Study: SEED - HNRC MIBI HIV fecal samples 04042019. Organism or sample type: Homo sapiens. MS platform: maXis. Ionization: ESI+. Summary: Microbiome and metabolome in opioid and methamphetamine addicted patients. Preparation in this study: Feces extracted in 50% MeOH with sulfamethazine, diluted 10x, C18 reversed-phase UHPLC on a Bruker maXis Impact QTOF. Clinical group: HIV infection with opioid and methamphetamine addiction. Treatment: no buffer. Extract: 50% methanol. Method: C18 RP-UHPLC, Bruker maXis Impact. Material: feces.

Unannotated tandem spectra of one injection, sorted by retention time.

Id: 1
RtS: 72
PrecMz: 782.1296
mzs: [144.081,622.030,145.082,161.107]
intensities: [100,20,15,13]

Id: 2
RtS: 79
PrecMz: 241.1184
mzs: [134.096,84.081,135.100,197.129,106.064]
intensities: [100,16,12,6,5]

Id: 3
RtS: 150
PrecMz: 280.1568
mzs: [221.081,145.029,177.055,206.058,222.086,146.033,117.035,124.086,149.063,149.025]
intensities: [100,41,40,12,11,10,8,5,5,4]

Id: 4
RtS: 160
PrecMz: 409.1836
mzs: [409.184,136.075,120.080,121.029,127.038,230.135,276.126,193.099,176.068]
intensities: [100,11,10,8,5,5,4,4,4]

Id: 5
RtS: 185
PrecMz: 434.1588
mzs: [168.058,170.055,221.128,434.160,151.031,186.068,129.098,192.069,258.125,128.104]
intensities: [100,27,24,13,10,8,7,7,7,6]

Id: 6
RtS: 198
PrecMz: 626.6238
mzs: [623.033,624.034,541.012,229.154,333.060,542.006,207.115,215.137,625.036,476.995]
intensities: [100,88,23,21,15,9,9,8,8,8]

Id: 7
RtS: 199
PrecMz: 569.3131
mzs: [569.312,249.112,120.083,213.123,567.241,114.053,175.121,194.094,201.123,145.049]
intensities: [100,11,4,4,3,3,3,2,2,2]

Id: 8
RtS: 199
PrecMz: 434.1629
mzs: [181.056,180.047,360.091,182.059,152.053,342.080,147.068,300.070,146.061,361.092]
intensities: [100,30,19,17,14,13,10,8,7,5]

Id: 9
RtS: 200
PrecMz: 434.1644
mzs: [181.057,180.048,342.078,300.070,152.053,163.038,182.060,147.067,360.088,146.061]
intensities: [100,38,24,18,17,14,14,11,10,10]

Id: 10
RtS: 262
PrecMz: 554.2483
mzs: [554.245,536.237,537.242,124.075,265.033]
intensities: [100,11,7,4,3]

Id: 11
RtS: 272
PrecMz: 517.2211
mzs: [142.939,517.217,515.214,133.103,323.131,500.300]
intensities: [100,11,6,5,5,5]

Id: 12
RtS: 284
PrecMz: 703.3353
mzs: [578.250,455.180,453.166,703.337,454.173,579.254,381.145,456.188,701.320,576.237]
intensities: [100,50,45,43,41,36,16,14,13,10]

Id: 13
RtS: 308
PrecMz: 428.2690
mzs: [355.260,413.303,159.117,213.165]
intensities: [100,33,28,27]

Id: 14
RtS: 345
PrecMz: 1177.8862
mzs: [357.280,358.283,375.290]
intensities: [100,25,10]

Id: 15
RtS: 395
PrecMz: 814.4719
mzs: [414.299,415.304,339.269,161.132,175.148,321.258,201.164,340.268,158.082,416.308]
intensities: [100,35,19,9,8,8,8,7,6,6]

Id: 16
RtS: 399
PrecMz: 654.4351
mzs: [414.301,415.301,339.268,321.261,201.165,416.306,340.269,159.117,189.164,215.176]
intensities: [100,22,16,16,14,6,6,5,5,5]

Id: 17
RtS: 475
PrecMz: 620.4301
mzs: [540.006,477.990,558.015,393.973,475.993,455.988,413.975,415.975,541.006,331.952]
intensities: [100,42,37,23,20,20,19,15,11,10]

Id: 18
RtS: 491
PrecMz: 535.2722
mzs: [535.272,507.275,435.256,355.074,447.218,508.281,356.076,225.042,461.224,285.013]
intensities: [100,12,5,4,3,3,3,3,3,3]

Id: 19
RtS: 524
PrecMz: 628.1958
mzs: [355.070,223.064,285.011,299.062,357.067,266.999,281.051,356.069,371.099,224.064]
intensities: [100,52,34,31,27,27,25,24,17,17]

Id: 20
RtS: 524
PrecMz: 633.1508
mzs: [633.151,333.116,281.053,345.120,357.066,373.098,331.103,223.062,355.069,356.076]
intensities: [100,4,3,3,3,2,2,2,2,2]

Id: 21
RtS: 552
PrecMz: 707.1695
mzs: [707.169,223.065,566.550,357.068,431.085,704.609,184.887,341.019,73.048,446.709]
intensities: [100,3,2,1,1,1,1,1,1,1]

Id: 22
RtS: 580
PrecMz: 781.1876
mzs: [781.188,355.071,357.068,356.068,281.053,223.063,284.815,343.018,299.063,358.070]
intensities: [100,3,3,2,2,2,1,1,1,1]

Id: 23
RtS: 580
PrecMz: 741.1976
mzs: [281.052,299.063,341.017,149.045,147.066,415.037,300.062,359.031,221.082,282.051]
intensities: [100,79,72,65,44,39,36,34,32,28]

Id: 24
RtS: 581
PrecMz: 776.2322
mzs: [355.071,356.070,223.066,359.026,371.101,341.022,429.091,282.052,80.947,299.060]
intensities: [100,53,51,37,36,32,30,19,17,16]

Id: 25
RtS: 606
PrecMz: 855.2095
mzs: [855.208,355.071,357.070,356.072,371.106,281.054,223.066,359.026,360.026,343.023]
intensities: [100,8,7,6,4,4,4,2,2,2]

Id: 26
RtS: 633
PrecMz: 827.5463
mzs: [549.250,827.548,550.253,548.243,226.951,551.259,799.551]
intensities: [100,43,31,18,7,7,5]

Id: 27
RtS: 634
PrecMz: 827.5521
mzs: [549.250,550.255,827.547,548.248,551.263,521.253]
intensities: [100,38,35,16,10,7]

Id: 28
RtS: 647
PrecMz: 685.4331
mzs: [685.436,216.924,226.953,158.966,282.277,218.920]
intensities: [100,7,4,3,3,2]

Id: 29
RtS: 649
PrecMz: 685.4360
mzs: [685.436]
intensities: [100]

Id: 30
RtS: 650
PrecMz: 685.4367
mzs: [685.436]
intensities: [100]

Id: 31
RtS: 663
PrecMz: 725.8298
mzs: [725.832,685.437,686.438,226.951,216.925,687.439,218.925]
intensities: [100,76,29,22,10,8,6]
